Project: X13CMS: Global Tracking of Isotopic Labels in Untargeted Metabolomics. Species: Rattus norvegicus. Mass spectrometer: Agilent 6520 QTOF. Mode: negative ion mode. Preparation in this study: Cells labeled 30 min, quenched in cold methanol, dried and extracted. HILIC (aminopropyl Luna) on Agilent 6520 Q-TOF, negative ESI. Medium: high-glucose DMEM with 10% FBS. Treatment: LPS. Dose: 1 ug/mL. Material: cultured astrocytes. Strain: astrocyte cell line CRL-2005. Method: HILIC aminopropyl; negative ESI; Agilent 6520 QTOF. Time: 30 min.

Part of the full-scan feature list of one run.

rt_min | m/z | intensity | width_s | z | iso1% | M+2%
18.18 | 116.972 | 3.3e5 | 117 | - | - | -
18.18 | 118.969 | 1.1e5 | 117 | - | - | -
18.23 | 338.935 | 3.8e4 | 82 | - | - | -
18.25 | 422.935 | 2.1e4 | 81 | 1 | 13 | -
18.25 | 258.930 | 1.4e4 | 83 | - | - | -
18.26 | 256.933 | 2.1e4 | 86 | - | - | -
18.28 | 200.971 | 1.4e4 | 102 | - | - | -
18.45 | 610.055 | 1.4e4 | 29 | - | - | -
18.51 | 364.057 | 2.9e4 | 44 | - | - | -
18.53 | 446.059 | 2.9e4 | 39 | - | - | -
18.53 | 484.036 | 1.4e4 | 36 | - | - | -
18.56 | 528.059 | 2.0e4 | 43 | - | - | -
18.59 | 282.055 | 3.0e4 | 43 | - | - | -
18.59 | 402.034 | 1.7e4 | 48 | - | - | -
18.61 | 320.033 | 1.6e4 | 50 | - | - | -
18.62 | 200.053 | 1.6e5 | 45 | 1 | 8 | 2
18.62 | 190.014 | 1.9e4 | 44 | - | - | -
18.67 | 156.027 | 4.7e4 | 57 | - | - | -
18.87 | 171.028 | 1.7e4 | 95 | - | - | -
18.90 | 215.062 | 3.1e4 | 35 | - | - | -
19.00 | 230.063 | 3.5e4 | 25 | - | - | -
19.03 | 259.090 | 9.4e4 | 38 | 1 | 12 | -
19.03 | 108.012 | 3.7e4 | 45 | - | - | -
19.04 | 74.025 | 7.0e4 | 52 | - | - | -
19.06 | 176.009 | 9.2e4 | 58 | 1 | 6 | 33
19.06 | 131.984 | 3.0e4 | 55 | - | - | -
19.06 | 249.049 | 2.7e4 | 38 | - | - | -
19.06 | 146.982 | 1.6e4 | 68 | - | - | -
19.11 | 118.051 | 3.7e5 | 42 | - | - | -
19.11 | 119.050 | 2.1e4 | 52 | - | - | -
19.14 | 330.121 | 2.3e4 | 24 | - | - | -
19.15 | 286.100 | 4.9e4 | 22 | 1 | 13 | -
19.17 | 304.132 | 1.5e4 | 35 | - | - | -
19.32 | 221.052 | 2.2e4 | 173 | - | - | -
19.48 | 391.069 | 1.5e4 | 67 | - | - | -
19.82 | 309.066 | 2.4e4 | 68 | - | - | -
19.86 | 367.024 | 1.6e4 | 69 | - | - | -
19.89 | 227.063 | 7.6e4 | 68 | 1 | 10 | -
19.90 | 203.019 | 1.6e5 | 68 | - | - | -
19.90 | 488.982 | 1.3e4 | 38 | 1 | 17 | 38
19.92 | 285.022 | 2.1e4 | 67 | - | - | -
19.92 | 544.943 | 1.4e4 | 38 | - | - | -
19.93 | 431.024 | 1.3e4 | 38 | - | - | -
19.95 | 313.111 | 3.0e4 | 61 | - | - | -
19.95 | 127.051 | 2.3e4 | 67 | - | - | -
19.95 | 604.899 | 1.5e4 | 38 | 1 | 17 | 67
19.97 | 205.016 | 5.3e4 | 69 | - | - | -
19.97 | 262.976 | 2.9e4 | 58 | - | - | -
19.98 | 145.061 | 9.5e5 | 67 | 1 | 6 | 1
19.98 | 429.027 | 2.0e4 | 38 | 1 | 16 | -
19.98 | 371.069 | 1.9e4 | 42 | 1 | 15 | -
19.98 | 486.985 | 1.4e4 | 38 | - | - | -
20.00 | 183.035 | 2.5e4 | 59 | - | - | -
20.00 | 378.892 | 1.7e4 | 60 | - | - | -
20.01 | 260.978 | 4.5e4 | 60 | 1 | 8 | -
20.01 | 546.941 | 1.7e4 | 39 | 1 | 17 | -
20.03 | 181.037 | 7.6e4 | 60 | - | - | -
20.04 | 320.934 | 2.7e4 | 58 | 1 | 8 | 32
20.07 | 318.936 | 2.7e4 | 61 | - | - | -
20.09 | 436.849 | 1.8e4 | 68 | - | - | -
20.11 | 376.893 | 1.3e4 | 61 | - | - | -
20.17 | 496.805 | 1.4e4 | 64 | - | - | -
20.18 | 494.807 | 1.7e4 | 66 | - | - | -
20.22 | 552.766 | 1.4e4 | 66 | - | - | -
20.25 | 554.763 | 1.3e4 | 67 | - | - | -
20.26 | 904.509 | 1.3e4 | 44 | - | - | -
20.80 | 792.426 | 1.4e4 | 77 | - | - | -
20.95 | 794.419 | 1.9e4 | 73 | - | - | -
21.09 | 161.993 | 3.2e4 | 58 | 1 | 6 | 34
21.09 | 140.011 | 1.3e4 | 58 | - | - | -
21.15 | 104.035 | 1.9e5 | 60 | 1 | 6 | -
21.23 | 34.970 | 2.4e4 | 314 | - | - | -
21.25 | 272.794 | 1.8e4 | 83 | - | - | -
21.28 | 502.629 | 3.0e4 | 73 | - | - | -
21.30 | 558.591 | 1.7e4 | 76 | - | - | -
21.31 | 326.758 | 2.6e4 | 76 | - | - | -
21.31 | 562.585 | 2.3e4 | 76 | - | - | -
21.33 | 150.886 | 3.6e4 | 90 | - | - | -
21.33 | 500.632 | 2.2e4 | 75 | - | - | -
21.33 | 796.415 | 1.7e4 | 73 | - | - | -
21.36 | 504.626 | 2.2e4 | 75 | 1 | 7 | -
21.37 | 384.716 | 1.7e4 | 70 | - | - | -
21.37 | 212.838 | 1.3e4 | 86 | - | - | -
21.40 | 268.799 | 8.1e4 | 84 | - | - | -
21.40 | 208.933 | 1.7e4 | 40 | 1 | 14 | 47
21.40 | 386.713 | 1.6e4 | 70 | - | - | -
21.40 | 446.668 | 1.5e4 | 72 | - | - | -
21.42 | 560.588 | 2.6e4 | 76 | 1 | 14 | -
21.42 | 444.671 | 2.4e4 | 72 | - | - | -
21.42 | 442.674 | 2.1e4 | 71 | - | - | -
21.44 | 270.797 | 5.2e4 | 84 | - | - | -
21.44 | 266.802 | 5.0e4 | 84 | - | - | -
21.44 | 328.755 | 2.1e4 | 76 | - | - | -
21.47 | 152.883 | 3.6e4 | 90 | - | - | -
21.47 | 210.841 | 2.5e4 | 86 | - | - | -
21.50 | 208.844 | 1.9e4 | 86 | - | - | -
21.53 | 92.928 | 3.5e5 | 177 | - | - | -
21.55 | 96.922 | 3.8e4 | 176 | - | - | -
21.56 | 94.925 | 2.2e5 | 177 | - | - | -
21.72 | 284.773 | 2.8e4 | 48 | - | - | -
21.75 | 286.770 | 2.0e4 | 46 | - | - | -
21.81 | 282.776 | 1.7e4 | 47 | - | - | -
22.09 | 156.990 | 1.8e4 | 82 | - | - | -
22.14 | 300.747 | 2.2e4 | 84 | - | - | -
22.17 | 132.946 | 1.7e4 | 81 | - | - | -
22.26 | 302.744 | 1.7e4 | 84 | - | - | -
22.33 | 132.012 | 2.7e4 | 30 | - | - | -
22.37 | 154.061 | 9.2e4 | 82 | - | - | -
22.39 | 168.857 | 1.4e4 | 85 | - | - | -
22.73 | 112.896 | 2.3e4 | 70 | - | - | -
22.73 | 316.721 | 1.9e4 | 71 | - | - | -
22.80 | 108.901 | 1.5e5 | 69 | - | - | -
22.80 | 298.158 | 1.6e4 | 53 | - | - | -
22.80 | 318.718 | 1.5e4 | 68 | - | - | -
22.81 | 110.899 | 1.0e5 | 70 | - | - | -
22.91 | 184.830 | 1.7e4 | 63 | - | - | -
22.95 | 247.043 | 2.3e4 | 47 | - | - | -
22.97 | 173.103 | 5.9e4 | 65 | 1 | 9 | -
22.97 | 182.833 | 1.4e4 | 62 | - | - | -
22.98 | 209.079 | 9.3e4 | 25 | 1 | 9 | 33
22.98 | 245.056 | 1.3e4 | 26 | - | - | -
23.05 | 293.031 | 3.2e4 | 7 | - | - | -
23.08 | 125.000 | 1.7e4 | 8 | - | - | -
23.11 | 89.025 | 6.9e6 | 8 | 1 | 4 | 1
23.11 | 92.034 | 2.9e5 | 8 | - | - | -
23.11 | 43.020 | 1.1e5 | 8 | - | - | -
23.11 | 162.956 | 7.5e4 | 10 | - | - | -
23.11 | 164.953 | 3.0e4 | 9 | - | - | -
23.11 | 179.055 | 2.9e4 | 8 | - | - | -
23.12 | 146.982 | 1.1e5 | 11 | - | - | -
23.12 | 217.011 | 1.0e5 | 8 | - | - | -
23.12 | 148.980 | 3.7e4 | 11 | - | - | -
23.14 | 221.012 | 7.7e4 | 9 | 1 | 12 | -
23.16 | 171.026 | 8.1e4 | 11 | - | - | -
23.16 | 187.000 | 4.6e4 | 11 | - | - | -
23.17 | 204.047 | 1.7e4 | 16 | - | - | -
23.19 | 201.037 | 2.1e5 | 16 | 1 | 7 | -
23.25 | 301.093 | 1.6e4 | 19 | 1 | 19 | -
23.28 | 132.946 | 1.4e4 | 23 | - | - | -
23.31 | 59.015 | 2.4e5 | 43 | 1 | 3 | -
23.31 | 141.016 | 1.6e5 | 30 | 1 | 5 | -
23.31 | 156.998 | 1.0e5 | 35 | 1 | 5 | -
23.50 | 102.956 | 2.9e4 | 69 | - | - | -
23.50 | 172.985 | 2.3e4 | 65 | - | - | -
23.52 | 127.000 | 1.1e5 | 52 | 1 | 4 | -
23.52 | 142.974 | 7.1e4 | 53 | - | - | -
23.69 | 118.930 | 1.7e4 | 69 | - | - | -
24.19 | 280.907 | 1.9e4 | 40 | - | - | -
24.23 | 264.933 | 1.6e4 | 40 | - | - | -
24.27 | 112.985 | 1.9e5 | 57 | - | - | -
24.27 | 218.102 | 9.0e4 | 20 | 1 | 12 | 2
24.27 | 302.062 | 1.4e4 | 19 | 1 | 16 | 11
24.31 | 44.999 | 2.0e5 | 70 | - | - | -
24.31 | 128.959 | 1.3e5 | 54 | - | - | -
24.31 | 286.089 | 1.4e4 | 20 | 1 | 14 | -
24.33 | 196.946 | 1.6e4 | 46 | - | - | -
24.52 | 211.995 | 7.0e4 | 28 | 1 | 9 | 9
24.53 | 196.021 | 1.1e5 | 29 | 1 | 8 | -
24.59 | 127.000 | 8.1e4 | 89 | - | - | -
24.67 | 279.058 | 8.1e4 | 26 | - | - | -
24.70 | 128.035 | 9.2e5 | 33 | 1 | 6 | 1
24.72 | 295.031 | 7.2e4 | 26 | - | - | -
24.78 | 226.011 | 5.4e4 | 31 | - | - | -
24.80 | 210.037 | 7.6e4 | 33 | 1 | 9 | -
25.14 | 156.990 | 1.8e5 | 189 | - | - | -
25.16 | 238.992 | 1.4e4 | 168 | - | - | -
25.19 | 158.988 | 1.5e4 | 189 | - | - | -
25.33 | 229.059 | 1.7e4 | 68 | - | - | -
25.36 | 213.084 | 2.9e4 | 74 | - | - | -
25.41 | 145.097 | 2.3e5 | 68 | 1 | 8 | -
25.42 | 243.074 | 4.3e4 | 62 | 1 | 11 | -
25.45 | 227.099 | 5.6e4 | 75 | - | - | -
25.48 | 313.182 | 1.9e4 | 48 | - | - | -
25.66 | 225.097 | 1.3e4 | 44 | - | - | -
25.83 | 142.019 | 1.7e4 | 357 | - | - | -
26.19 | 131.081 | 2.2e4 | 77 | - | - | -
26.30 | 141.016 | 3.5e5 | 363 | - | - | -
26.34 | 223.018 | 1.8e4 | 202 | - | - | -
26.78 | 135.029 | 6.3e4 | 146 | - | - | -
28.43 | 99.006 | 1.8e4 | 294 | - | - | -
28.50 | 176.982 | 1.6e4 | 392 | - | - | -
28.72 | 217.001 | 2.1e4 | 94 | 1 | 9 | -
29.60 | 313.132 | 2.2e4 | 69 | - | - | -
29.71 | 286.121 | 1.5e4 | 96 | - | - | -
29.75 | 195.049 | 3.2e4 | 119 | 1 | 9 | -
31.07 | 217.001 | 1.5e5 | 101 | 1 | 7 | -
31.13 | 299.003 | 1.7e4 | 99 | - | - | -
31.27 | 174.991 | 2.1e4 | 140 | - | - | -
31.57 | 236.990 | 1.9e4 | 103 | - | - | -
31.58 | 202.025 | 1.5e4 | 95 | - | - | -
31.68 | 201.024 | 7.1e4 | 100 | - | - | -
31.86 | 172.956 | 1.7e4 | 288 | - | - | -
32.74 | 76.970 | 1.8e4 | 160 | - | - | -
32.85 | 175.041 | 1.8e4 | 290 | - | - | -
32.91 | 94.980 | 7.7e4 | 177 | - | - | -
33.01 | 154.011 | 1.4e4 | 9 | - | - | -
33.05 | 287.047 | 1.5e4 | 13 | 1 | 13 | 12
33.08 | 88.040 | 2.3e4 | 22 | - | - | -
33.13 | 132.029 | 4.8e5 | 23 | 1 | 5 | 5
33.13 | 301.062 | 5.3e4 | 22 | - | - | -
33.15 | 135.039 | 2.0e4 | 23 | - | - | -
33.26 | 146.045 | 2.1e6 | 23 | 1 | 6 | 8
33.26 | 102.055 | 8.9e4 | 23 | - | - | -
33.26 | 331.049 | 4.9e4 | 23 | 1 | 13 | 22
33.27 | 315.077 | 1.3e5 | 24 | - | - | -
33.29 | 128.034 | 5.8e4 | 25 | - | - | -
33.30 | 317.076 | 2.6e4 | 17 | - | - | -
33.30 | 337.059 | 2.1e4 | 26 | 1 | 15 | -
33.30 | 228.045 | 1.7e4 | 35 | - | - | -
33.32 | 316.079 | 1.8e4 | 23 | - | - | -
33.32 | 353.031 | 1.4e4 | 28 | - | - | -
33.49 | 168.026 | 3.5e4 | 48 | - | - | -
33.52 | 809.147 | 2.2e4 | 13 | 1 | 32 | 17
33.59 | 540.048 | 1.4e4 | 19 | - | - | -
33.60 | 662.095 | 6.5e4 | 19 | 1 | 27 | 7
33.65 | 160.060 | 1.6e4 | 19 | - | - | -
33.88 | 167.019 | 5.1e4 | 21 | - | - | -
34.45 | 242.078 | 2.0e5 | 24 | - | - | -
34.45 | 244.057 | 7.0e4 | 27 | 1 | 9 | 3
34.45 | 461.108 | 1.5e4 | 20 | - | - | -
34.45 | 78.959 | 1.3e4 | 28 | - | - | -
34.46 | 168.041 | 7.9e4 | 25 | - | - | -
34.46 | 182.057 | 1.8e4 | 29 | - | - | -
34.48 | 96.970 | 5.0e4 | 29 | - | - | -
34.48 | 278.044 | 2.0e4 | 31 | - | - | -
34.49 | 243.081 | 1.7e4 | 23 | - | - | -
36.26 | 175.042 | 1.8e4 | 280 | - | - | -
36.35 | 306.074 | 9.9e4 | 60 | 1 | 14 | 7
36.99 | 314.116 | 2.7e4 | 31 | - | - | -
37.49 | 353.046 | 2.3e5 | 39 | - | - | -
37.52 | 355.046 | 1.7e4 | 39 | 1 | 22 | -
37.54 | 354.049 | 4.9e4 | 38 | - | - | -
37.56 | 295.040 | 3.9e4 | 27 | 1 | 14 | 11
38.40 | 333.088 | 1.9e4 | 23 | 1 | 21 | 8
38.43 | 526.160 | 3.9e4 | 27 | 1 | 32 | -
38.56 | 133.013 | 1.5e4 | 51 | - | - | -
38.59 | 318.073 | 5.5e4 | 21 | 1 | 15 | 7
39.01 | 355.070 | 2.8e4 | 24 | 1 | 21 | 9
39.01 | 667.183 | 2.0e4 | 16 | 1 | 42 | 20
39.03 | 289.099 | 2.5e5 | 21 | 1 | 19 | 6
39.03 | 333.088 | 1.2e5 | 22 | 1 | 21 | 8
39.06 | 307.109 | 1.2e5 | 21 | 1 | 19 | 7
39.20 | 161.044 | 1.0e5 | 16 | 1 | 7 | 3
39.29 | 147.028 | 2.3e4 | 18 | 1 | 7 | -
39.43 | 118.022 | 2.0e4 | 22 | - | - | -
39.46 | 73.029 | 1.9e4 | 31 | 1 | 10 | -
39.48 | 117.018 | 3.7e5 | 22 | - | - | -
39.54 | 136.023 | 1.7e4 | 33 | 1 | 11 | -
39.56 | 133.013 | 5.1e5 | 33 | 1 | 5 | 5
39.79 | 174.015 | 1.7e4 | 22 | - | - | -
39.85 | 628.049 | 2.3e4 | 21 | 1 | 20 | 7
39.87 | 606.068 | 1.5e5 | 22 | 1 | 20 | 6
39.87 | 302.530 | 3.5e4 | 22 | 2 | 23 | -
39.89 | 612.088 | 1.4e4 | 23 | 1 | 21 | 51
40.01 | 425.076 | 9.1e4 | 25 | 1 | 18 | 12
40.01 | 110.984 | 5.0e4 | 22 | - | - | -
40.01 | 265.040 | 3.6e4 | 24 | - | - | -
40.01 | 115.003 | 3.2e4 | 52 | - | - | -
40.03 | 78.959 | 3.0e4 | 25 | - | - | -
40.03 | 138.970 | 1.3e4 | 11 | - | - | -
40.04 | 188.964 | 2.3e4 | 15 | - | - | -
40.20 | 571.062 | 5.5e4 | 28 | - | - | -
40.21 | 565.042 | 2.5e4 | 28 | 1 | 19 | 8
40.21 | 523.042 | 1.9e4 | 25 | 1 | 20 | -
40.35 | 96.960 | 6.0e5 | 25 | - | - | -
40.35 | 194.926 | 2.3e5 | 22 | - | - | -
40.35 | 216.908 | 2.9e4 | 19 | - | - | -
40.35 | 196.923 | 2.3e4 | 22 | - | - | -
40.37 | 98.957 | 2.9e4 | 25 | - | - | -
40.37 | 79.957 | 2.5e4 | 25 | - | - | -
40.53 | 174.937 | 3.4e4 | 30 | - | - | -
40.62 | 88.988 | 4.9e4 | 7 | - | - | -
40.65 | 133.013 | 7.5e4 | 31 | 1 | 6 | 6
40.65 | 145.013 | 5.6e4 | 57 | - | - | -
40.65 | 101.023 | 1.9e4 | 73 | - | - | -
40.90 | 346.052 | 3.0e4 | 25 | - | - | -
41.04 | 194.909 | 1.8e4 | 31 | - | - | -
41.18 | 194.905 | 1.7e4 | 35 | - | - | -
41.28 | 165.018 | 2.5e4 | 23 | - | - | -
41.54 | 216.979 | 4.5e4 | 31 | 1 | 9 | 7
41.81 | 216.926 | 1.7e4 | 39 | - | - | -
41.83 | 174.945 | 8.5e4 | 63 | - | - | -
41.83 | 314.897 | 1.5e4 | 25 | - | - | -
41.84 | 96.969 | 3.3e5 | 42 | - | - | -
41.84 | 176.936 | 3.1e4 | 31 | - | - | -
41.84 | 292.920 | 1.7e4 | 24 | - | - | -
41.86 | 194.944 | 1.0e5 | 29 | - | - | -
41.87 | 78.959 | 9.5e4 | 42 | - | - | -
42.31 | 252.922 | 2.0e4 | 59 | - | - | -
42.37 | 194.905 | 1.5e4 | 100 | - | - | -
42.47 | 145.013 | 1.5e4 | 64 | - | - | -
42.69 | 709.114 | 1.4e4 | 32 | 1 | 30 | -
42.73 | 305.566 | 2.1e4 | 32 | - | - | -
42.75 | 611.139 | 2.9e5 | 33 | 1 | 26 | 14
42.75 | 633.120 | 3.1e4 | 38 | 1 | 27 | -
42.75 | 306.070 | 2.1e4 | 43 | 1 | 11 | -
42.79 | 305.065 | 7.9e4 | 34 | - | - | -
